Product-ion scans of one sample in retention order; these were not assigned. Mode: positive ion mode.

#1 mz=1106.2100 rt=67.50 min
[554.6356,49%]  [553.7069,100%]  [552.8092,51%]

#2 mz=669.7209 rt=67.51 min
[552.6066,100%]  [538.5916,10%]  [534.5971,4%]  [296.3306,13%]  [118.1225,9%]

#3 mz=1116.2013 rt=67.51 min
[1081.3386,3%]  [1074.7408,4%]  [1065.4556,4%]  [910.7244,3%]  [888.2498,3%]  [758.9214,4%]  [649.1479,3%]  [564.6059,100%]  [552.6056,89%]  [529.4028,6%]  [528.3989,5%]  [527.3932,5%]  [516.6924,3%]  [487.3667,11%]  [404.4321,3%]  [394.4299,4%]  [382.0335,3%]  [284.7672,3%]  [193.0863,4%]  [127.1714,3%]

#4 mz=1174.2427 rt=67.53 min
[1172.6069,4%]  [1162.5857,4%]  [1109.0416,4%]  [1096.5680,3%]  [1082.5648,3%]  [982.5123,5%]  [965.0708,4%]  [756.6459,3%]  [658.1628,3%]  [622.6913,100%]  [622.6115,13%]  [611.7792,4%]  [563.3957,5%]  [552.6054,82%]  [428.4876,3%]  [369.1642,4%]  [353.0006,4%]  [323.3297,39%]  [273.9033,4%]  [267.2675,44%]  [187.0213,3%]  [136.9125,4%]

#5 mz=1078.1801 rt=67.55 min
[554.7141,44%]  [553.7175,100%]  [552.7090,54%]  [526.6792,34%]  [525.6913,88%]  [524.7039,54%]

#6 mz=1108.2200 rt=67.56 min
[556.6188,18%]  [555.6163,66%]  [554.6126,100%]  [553.6093,70%]  [552.6063,17%]  [537.6037,4%]  [536.6039,5%]  [298.3369,10%]  [297.3336,20%]  [296.3299,16%]

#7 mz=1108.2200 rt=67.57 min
[556.6730,17%]  [555.6735,67%]  [554.6827,100%]  [553.7198,67%]  [552.7711,17%]

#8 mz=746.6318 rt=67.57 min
[728.8822,12%]  [727.9794,3%]  [605.5857,30%]  [552.7040,100%]  [184.0997,11%]

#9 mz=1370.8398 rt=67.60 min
[1353.4188,100%]  [1352.4342,25%]  [1334.7993,23%]  [1313.2827,20%]  [1276.3936,19%]  [1223.4807,23%]  [1213.0751,30%]  [1118.0792,12%]  [1098.0896,13%]  [1087.1564,18%]  [1080.2455,15%]  [1045.1251,30%]  [975.9204,34%]  [945.2023,36%]  [940.1184,31%]  [850.7919,27%]  [822.5459,48%]  [818.8981,46%]  [812.7938,42%]  [810.7687,22%]  [809.9066,50%]  [807.6169,34%]  [796.5990,41%]  [785.7336,20%]  [784.8053,66%]  [783.8749,30%]  [750.0938,22%]  [683.8502,19%]  [677.6326,16%]  [670.8026,13%]  [670.0464,27%]  [637.6262,23%]  [600.7696,37%]  [547.7020,16%]  [521.6086,12%]  [429.4457,31%]

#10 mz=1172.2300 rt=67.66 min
[1155.1486,5%]  [1154.4357,17%]  [1140.2192,6%]  [1112.3621,6%]  [1084.2906,5%]  [1058.2419,3%]  [929.2142,4%]  [920.7753,4%]  [919.7242,5%]  [833.7786,4%]  [763.5851,4%]  [639.7772,7%]  [622.7926,18%]  [621.5566,6%]  [620.7491,100%]  [611.6447,7%]  [610.5892,7%]  [609.7715,7%]  [587.5674,3%]  [585.5347,21%]  [584.5426,12%]  [581.5452,5%]  [576.6927,3%]  [570.6752,3%]  [569.5480,5%]  [568.5327,5%]  [566.4994,3%]  [565.6031,3%]  [553.6840,7%]  [552.7155,31%]  [550.7953,5%]  [544.5837,4%]  [539.5501,3%]  [534.7931,4%]

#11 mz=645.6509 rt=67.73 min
[628.7417,4%]  [627.7882,100%]  [626.8932,6%]  [609.7527,11%]  [599.7755,4%]  [589.8001,8%]  [587.6388,6%]  [575.6971,5%]  [561.6458,10%]  [547.6398,8%]  [543.6514,6%]  [533.6313,7%]  [529.6669,5%]  [519.5890,12%]  [505.5653,12%]  [501.5954,3%]  [491.5535,10%]  [477.4888,13%]  [463.4973,10%]  [449.3891,10%]  [421.4541,9%]  [407.4438,8%]  [393.4806,9%]  [389.3703,3%]  [379.4461,9%]  [365.3544,7%]  [351.2934,5%]  [337.3163,7%]  [309.2381,5%]  [295.3548,4%]  [281.2900,4%]  [267.2899,3%]  [165.1245,3%]

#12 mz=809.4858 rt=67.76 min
[792.2959,28%]  [790.7827,5%]  [436.3141,3%]  [435.4520,100%]  [417.4803,52%]  [340.0343,21%]

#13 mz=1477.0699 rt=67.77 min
[1460.1377,9%]  [1459.3706,16%]  [1444.5032,21%]  [1357.2394,9%]  [925.9841,18%]  [904.6821,10%]  [903.8251,11%]  [902.6664,32%]  [901.6415,63%]  [900.6729,67%]  [899.6824,22%]  [889.7920,9%]  [882.7139,23%]  [881.5383,24%]  [878.6755,11%]  [877.6105,13%]  [876.7362,87%]  [875.6725,95%]  [874.6316,42%]  [873.7061,100%]  [872.7214,17%]  [871.5710,12%]  [856.5043,10%]  [855.5565,18%]  [854.6235,10%]  [853.5959,10%]  [850.6797,12%]  [849.7036,23%]  [848.6069,11%]  [847.6799,13%]  [627.8535,11%]  [603.6873,27%]  [602.6455,17%]  [601.8584,20%]  [576.6941,23%]  [553.0505,9%]

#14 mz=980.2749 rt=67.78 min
[475.0023,8%]  [429.0877,26%]  [418.9939,9%]  [415.0350,42%]  [400.9835,9%]  [359.0274,100%]  [355.0689,84%]  [344.9755,17%]  [341.0166,35%]  [324.9849,3%]  [299.0608,100%]  [295.1031,5%]  [285.0087,31%]  [281.0503,48%]  [239.0942,45%]  [227.0208,4%]  [225.0422,58%]  [221.0835,67%]  [167.0549,30%]  [149.0444,64%]

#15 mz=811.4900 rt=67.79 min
[794.6957,43%]  [793.9589,67%]  [793.0237,36%]  [768.8041,5%]  [767.8541,6%]  [755.8221,5%]  [754.9390,6%]  [754.0498,3%]  [753.3555,4%]  [752.6732,20%]  [751.7600,25%]  [751.0267,6%]  [713.8923,3%]  [698.5388,3%]  [639.7295,4%]  [630.7590,4%]  [628.6640,4%]  [627.7286,4%]  [553.8311,3%]  [437.5119,79%]  [435.4885,100%]  [419.4494,29%]  [418.5107,25%]  [417.5047,39%]  [342.1218,7%]  [341.2046,6%]  [340.1444,9%]  [184.1421,7%]

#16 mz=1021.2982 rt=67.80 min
[1003.9828,13%]  [1003.0101,42%]  [963.0876,4%]  [961.0685,5%]  [945.0085,4%]  [909.8746,4%]  [848.8284,5%]  [766.6869,12%]  [765.1582,4%]  [754.6410,17%]  [684.6544,6%]  [682.6611,5%]  [658.6688,7%]  [657.6990,6%]  [656.6760,27%]  [630.6371,29%]  [614.7354,3%]  [613.6136,72%]  [612.7849,5%]  [595.7111,4%]  [585.5740,13%]  [577.6866,3%]  [553.6620,100%]  [552.6987,76%]  [525.7647,5%]  [524.5660,6%]  [500.4217,3%]  [497.6837,7%]  [468.5318,59%]  [460.4310,12%]  [436.5242,6%]  [432.3694,3%]  [409.2979,4%]  [408.2936,21%]  [391.3105,3%]  [305.3458,4%]

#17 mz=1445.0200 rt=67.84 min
[1427.4368,100%]  [1413.3883,13%]  [1385.3254,71%]  [1360.4102,25%]  [1260.9846,11%]  [1204.6594,28%]  [1199.1613,14%]  [1188.9832,21%]  [1132.1816,17%]  [1128.2261,16%]  [1108.1521,21%]  [1086.9731,15%]  [987.9447,23%]  [984.2919,16%]  [898.6210,25%]  [883.9236,21%]  [881.7892,15%]  [871.6399,45%]  [869.7329,37%]  [868.6296,45%]  [867.6420,91%]  [858.7802,18%]  [853.8007,28%]  [852.7911,13%]  [850.5638,38%]  [843.6111,12%]  [842.6263,20%]  [839.0493,15%]  [826.4481,19%]  [806.2190,17%]  [717.8752,27%]  [686.7771,13%]  [638.6794,11%]  [577.8186,13%]  [574.6265,15%]  [552.6849,12%]

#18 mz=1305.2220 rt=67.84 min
[1288.1212,15%]  [1287.4178,62%]  [1269.4159,14%]  [1203.8275,13%]  [1185.0961,10%]  [1171.2991,16%]  [1136.5330,12%]  [1109.3682,13%]  [1065.0391,13%]  [1041.0431,11%]  [888.9470,14%]  [882.9698,13%]  [870.0947,11%]  [828.9222,14%]  [754.0358,21%]  [753.0029,21%]  [746.4741,17%]  [744.7850,35%]  [730.5227,21%]  [720.5746,14%]  [717.7418,22%]  [703.7168,14%]  [702.6579,100%]  [701.6567,33%]  [699.7533,12%]  [694.6738,22%]  [692.5325,16%]  [689.6943,12%]  [681.0687,14%]  [678.4321,15%]  [675.6805,11%]  [674.7854,26%]  [664.4961,11%]  [604.6714,11%]  [587.7604,12%]  [343.1676,13%]

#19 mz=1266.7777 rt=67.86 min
[1249.3634,100%]  [1208.4982,22%]  [1093.8462,77%]  [1015.7393,43%]  [979.0485,18%]  [937.7826,31%]  [912.7683,21%]  [873.0364,18%]  [741.5678,24%]  [714.7300,16%]  [713.9544,27%]  [712.9617,26%]  [690.7049,22%]  [680.2383,58%]  [665.6665,17%]  [664.6027,47%]  [663.4294,21%]  [662.7833,22%]  [661.6069,22%]  [627.7573,22%]  [606.9241,17%]  [605.7468,16%]  [597.6943,17%]  [585.6259,19%]  [561.4988,23%]  [533.4237,32%]  [511.7372,18%]  [509.4087,35%]  [481.3752,17%]  [471.4809,21%]  [457.3967,43%]  [429.4008,17%]  [415.2891,23%]  [379.3780,24%]  [325.2711,82%]  [311.3081,16%]

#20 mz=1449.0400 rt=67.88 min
[1433.2756,43%]  [1432.0781,57%]  [1431.2089,46%]  [1403.7405,38%]  [1401.6980,67%]  [1400.4507,71%]  [1391.4349,24%]  [1389.6783,14%]  [1375.0677,27%]  [1179.0043,22%]  [1157.9949,29%]  [902.4735,22%]  [899.7755,42%]  [888.5002,42%]  [882.7347,21%]  [881.8348,48%]  [876.6122,36%]  [874.5563,30%]  [873.9482,100%]  [872.4250,24%]  [871.6677,90%]  [860.4324,19%]  [856.7212,73%]  [855.4657,51%]  [849.4805,69%]  [846.6406,76%]  [843.6381,32%]  [827.6550,28%]  [642.8931,36%]  [602.8993,19%]  [601.9826,21%]  [599.8220,47%]  [577.6516,45%]  [493.1976,24%]  [415.3173,14%]  [399.1966,21%]

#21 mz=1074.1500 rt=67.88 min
[1057.1809,7%]  [1056.1627,13%]  [1014.2429,4%]  [630.6249,4%]  [552.7116,39%]  [550.8484,8%]  [524.7649,16%]  [523.6792,4%]  [522.7310,53%]  [514.5964,4%]  [513.5697,3%]  [490.5338,13%]  [488.4112,16%]  [487.4368,100%]  [389.4698,3%]

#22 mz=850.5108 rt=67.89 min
[833.9084,20%]  [833.0066,81%]  [832.1232,39%]  [822.9143,7%]  [820.9557,6%]  [818.9435,6%]  [816.1927,14%]  [814.9395,9%]  [808.0278,17%]  [807.3032,15%]  [806.2019,10%]  [805.0040,6%]  [794.8698,44%]  [793.8820,22%]  [792.9823,9%]  [791.7482,13%]  [790.7510,10%]  [790.0579,6%]  [776.9296,7%]  [763.8278,8%]  [751.8777,18%]  [749.9036,7%]  [726.9612,7%]  [709.7554,12%]  [696.2809,6%]  [685.9716,7%]  [664.7684,6%]  [643.8414,6%]  [579.6848,7%]  [576.6656,100%]  [575.8365,13%]  [563.6613,6%]  [551.8436,15%]  [550.7504,22%]  [524.6586,7%]  [275.1060,11%]

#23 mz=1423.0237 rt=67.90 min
[1405.3965,27%]  [1404.5042,13%]  [1379.5485,21%]  [1364.0648,36%]  [1322.4308,26%]  [1320.3578,13%]  [1148.6951,31%]  [1067.3447,16%]  [1013.2386,19%]  [876.7075,61%]  [875.7274,41%]  [872.6467,20%]  [870.7236,18%]  [850.5768,80%]  [849.7261,72%]  [848.9342,100%]  [847.8042,58%]  [846.7496,17%]  [844.3206,16%]  [834.9912,16%]  [829.5436,25%]  [824.7103,20%]  [822.6455,34%]  [821.5154,49%]  [813.6382,29%]  [810.5868,23%]  [809.8096,13%]  [800.7245,26%]  [764.9165,25%]  [658.8470,16%]  [629.7776,13%]  [601.8498,17%]  [576.8273,19%]  [575.7656,24%]  [574.5516,20%]  [573.7537,25%]

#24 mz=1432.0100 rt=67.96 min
[1414.2999,63%]  [1413.5135,100%]  [1401.9867,47%]  [1387.6924,36%]  [1343.4801,16%]  [1332.4204,39%]  [1193.1265,18%]  [1183.3878,27%]  [1164.6927,22%]  [1161.4165,34%]  [1139.2590,19%]  [1124.2977,37%]  [1071.0474,22%]  [993.3042,16%]  [965.9608,18%]  [924.5057,21%]  [883.3395,23%]  [870.7583,58%]  [855.8131,24%]  [854.6853,58%]  [853.8538,82%]  [852.7256,52%]  [844.9181,20%]  [831.7887,22%]  [829.8280,58%]  [818.8445,19%]  [811.8323,18%]  [805.9486,19%]  [804.0421,22%]  [802.4542,28%]  [756.7672,20%]  [666.8030,25%]  [613.4756,21%]  [603.8318,18%]  [587.4669,17%]  [442.4532,22%]

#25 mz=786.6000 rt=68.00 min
[769.8922,5%]  [768.9211,35%]  [767.9434,36%]  [749.9928,3%]  [727.9543,5%]  [726.8441,4%]  [673.7878,4%]  [552.7603,6%]  [504.5020,3%]  [392.3665,5%]  [364.3616,7%]  [184.8033,5%]  [184.0393,100%]

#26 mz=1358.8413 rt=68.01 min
[1341.5250,26%]  [1340.7100,42%]  [1185.9535,33%]  [1107.9224,47%]  [1029.8756,52%]  [977.8635,29%]  [976.7791,21%]  [951.8206,61%]  [925.6752,22%]  [899.7600,55%]  [873.5350,39%]  [859.7212,29%]  [821.7761,36%]  [806.9281,29%]  [795.6144,50%]  [783.6063,33%]  [781.5393,20%]  [769.7200,47%]  [757.6943,69%]  [755.8157,32%]  [729.6387,19%]  [701.8281,24%]  [691.3763,36%]  [665.5178,21%]  [637.5096,21%]  [625.5353,19%]  [601.4941,29%]  [561.4657,49%]  [559.5386,33%]  [533.3544,74%]  [504.6632,19%]  [483.3700,21%]  [457.3696,39%]  [429.3008,96%]  [353.3067,40%]  [325.1136,100%]

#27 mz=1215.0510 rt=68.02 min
[1197.1493,100%]  [1196.4249,14%]  [1182.2495,11%]  [1181.4581,12%]  [1179.2491,15%]  [1172.3337,17%]  [1083.1285,16%]  [1053.1449,21%]  [983.1924,12%]  [948.9622,11%]  [876.7489,20%]  [667.4943,11%]  [663.8423,28%]  [662.7738,10%]  [654.5442,63%]  [653.6284,34%]  [638.6552,32%]  [629.5761,14%]  [628.7032,18%]  [627.4236,27%]  [626.6022,12%]  [612.6984,37%]  [611.6409,26%]  [605.6721,19%]  [604.5016,15%]  [603.5612,23%]  [601.6885,15%]  [594.5913,16%]  [593.7769,12%]  [588.5959,21%]  [584.8685,18%]  [553.4595,13%]  [552.7378,16%]  [520.2616,11%]  [430.3675,12%]  [407.1189,11%]

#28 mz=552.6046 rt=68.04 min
[535.7518,37%]  [534.7401,100%]  [297.3316,7%]

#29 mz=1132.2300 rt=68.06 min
[705.4283,3%]  [580.6370,92%]  [579.6255,22%]  [578.6253,5%]  [562.6315,4%]  [554.6100,4%]  [553.6157,10%]  [552.6054,100%]  [534.5944,8%]  [529.4115,27%]  [522.5483,6%]  [300.3248,42%]  [297.1314,3%]  [296.3302,30%]  [261.0070,3%]  [195.1710,3%]  [113.8626,3%]

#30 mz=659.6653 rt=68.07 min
[642.6075,9%]  [641.7339,100%]  [640.7903,10%]  [623.7452,11%]  [613.8107,7%]  [603.7267,8%]  [601.6810,8%]  [599.7778,4%]  [589.7958,6%]  [585.7485,4%]  [575.7951,5%]  [561.7444,5%]  [547.6418,5%]  [543.6302,4%]  [533.5629,8%]  [519.6147,7%]  [505.6503,5%]  [491.5112,9%]  [477.5135,7%]  [463.4972,6%]  [449.4714,7%]  [435.4268,10%]  [421.4166,8%]  [407.4348,7%]  [393.3943,7%]  [379.4546,5%]  [365.3600,9%]  [351.4240,7%]  [337.3334,7%]  [323.2365,10%]  [309.2634,8%]  [295.2089,8%]  [281.3067,6%]  [267.2457,6%]  [253.2831,5%]  [239.1453,4%]

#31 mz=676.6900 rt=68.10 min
[659.7962,66%]  [658.8209,100%]  [657.7953,22%]  [648.8652,8%]  [645.8365,3%]  [644.7887,6%]  [643.8505,3%]  [641.7443,12%]  [640.8549,6%]  [630.8188,5%]  [620.7391,11%]  [618.7921,4%]  [616.8152,3%]  [364.2513,8%]  [354.4214,5%]  [321.3477,5%]  [293.2342,9%]  [292.2640,9%]

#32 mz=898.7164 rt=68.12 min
[881.9218,9%]  [881.0132,93%]  [880.0619,100%]  [866.7037,4%]  [863.2832,4%]  [854.1411,3%]  [852.9308,4%]  [840.1040,5%]  [839.0767,7%]  [838.3829,6%]  [786.9589,5%]  [785.8645,9%]  [713.8440,12%]  [643.8915,3%]  [642.7605,3%]  [641.7413,4%]  [634.6541,5%]  [633.7855,7%]  [616.7668,21%]  [615.7751,54%]  [614.7346,30%]  [613.6383,20%]  [599.6119,4%]  [557.6024,3%]  [502.5420,7%]  [477.5075,7%]  [364.3825,4%]  [184.1031,93%]

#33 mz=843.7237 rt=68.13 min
[826.8263,11%]  [826.0178,100%]  [825.2646,21%]  [807.9667,7%]  [787.9596,5%]  [785.9225,4%]  [784.8269,4%]  [783.9352,9%]  [658.7192,49%]  [657.7357,6%]  [587.6660,3%]  [524.6473,8%]  [184.0877,96%]

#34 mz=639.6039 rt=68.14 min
[623.6320,5%]  [622.7161,40%]  [621.8843,6%]  [604.7661,4%]  [594.8364,3%]  [585.7291,3%]  [243.1285,4%]  [220.1183,3%]  [219.0431,8%]  [202.1054,26%]  [201.1979,100%]  [174.0921,7%]  [173.0873,32%]  [158.0711,6%]  [145.0162,9%]

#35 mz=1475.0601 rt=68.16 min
[1457.6683,6%]  [1441.8234,29%]  [1439.2825,11%]  [1432.2007,9%]  [1415.7039,8%]  [1413.4716,13%]  [1222.4087,9%]  [1221.0537,10%]  [1192.8783,8%]  [1183.9949,6%]  [1173.2388,4%]  [1140.9709,11%]  [1068.0148,10%]  [900.6504,60%]  [899.6772,83%]  [897.6870,6%]  [882.6957,59%]  [881.6543,71%]  [874.0267,13%]  [872.6335,95%]  [871.5925,100%]  [855.5782,7%]  [854.7020,41%]  [853.6302,41%]  [852.5920,9%]  [848.7518,7%]  [795.8944,10%]  [747.8893,5%]  [718.5933,8%]  [717.6339,17%]  [656.7618,15%]  [604.8196,9%]  [603.5780,58%]  [576.7346,12%]  [575.4951,5%]  [463.3798,12%]

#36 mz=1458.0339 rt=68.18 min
[1440.5786,86%]  [1439.6216,39%]  [1422.4801,29%]  [1410.7191,26%]  [1399.2128,25%]  [1398.5168,52%]  [1397.6544,37%]  [1394.4116,45%]  [1289.2913,26%]  [1207.2448,53%]  [1206.2841,31%]  [1139.2693,30%]  [1120.1942,33%]  [1108.1431,51%]  [934.9216,47%]  [929.7794,31%]  [897.6686,75%]  [895.7889,65%]  [889.8545,29%]  [882.8422,59%]  [881.8623,47%]  [880.7987,79%]  [879.8364,31%]  [871.7709,55%]  [862.4691,25%]  [854.7307,100%]  [853.8134,61%]  [852.9603,29%]  [822.9259,35%]  [817.8805,39%]  [801.6956,34%]  [755.7988,28%]  [742.9181,34%]  [703.7599,36%]  [606.7112,69%]  [578.7303,99%]

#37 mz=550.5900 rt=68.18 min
[310.3110,100%]

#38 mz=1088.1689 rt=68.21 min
[587.7598,3%]  [552.6072,11%]  [536.5790,15%]  [529.4085,5%]  [504.3199,3%]  [502.3817,7%]  [501.3797,100%]  [479.3792,3%]  [388.3944,6%]

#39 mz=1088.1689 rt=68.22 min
[1071.1243,7%]  [1070.1743,27%]  [1046.0367,3%]  [1030.1108,3%]  [1028.1506,5%]  [1011.9276,3%]  [948.0596,7%]  [946.9950,3%]  [821.9441,4%]  [749.8229,5%]  [552.7184,20%]  [550.8893,4%]  [538.5399,3%]  [536.7168,25%]  [529.5728,9%]  [527.7035,6%]  [504.3883,27%]  [503.4903,5%]  [502.4603,25%]  [501.4731,100%]  [487.5297,5%]  [476.4393,3%]  [475.5576,3%]  [473.3696,6%]

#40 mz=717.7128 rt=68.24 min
[700.7318,13%]  [699.7866,100%]  [698.8601,25%]  [685.8713,3%]  [681.8048,13%]  [671.8394,15%]  [669.8969,4%]  [662.7147,5%]  [661.7725,94%]  [660.8464,16%]  [659.7988,7%]  [658.7881,4%]  [657.7883,10%]  [643.7787,5%]  [576.7261,16%]  [449.5417,6%]  [394.4696,5%]  [393.4070,4%]

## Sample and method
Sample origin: Homo sapiens
MS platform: LTQ Orbitrap Velos
Sample: material: primary human airway epithelial cells; time: 48 h; treatment: mock infection; method: lipidomics LC-MS/MS positive mode, HSS T3 column, LTQ Orbitrap Velos
Title: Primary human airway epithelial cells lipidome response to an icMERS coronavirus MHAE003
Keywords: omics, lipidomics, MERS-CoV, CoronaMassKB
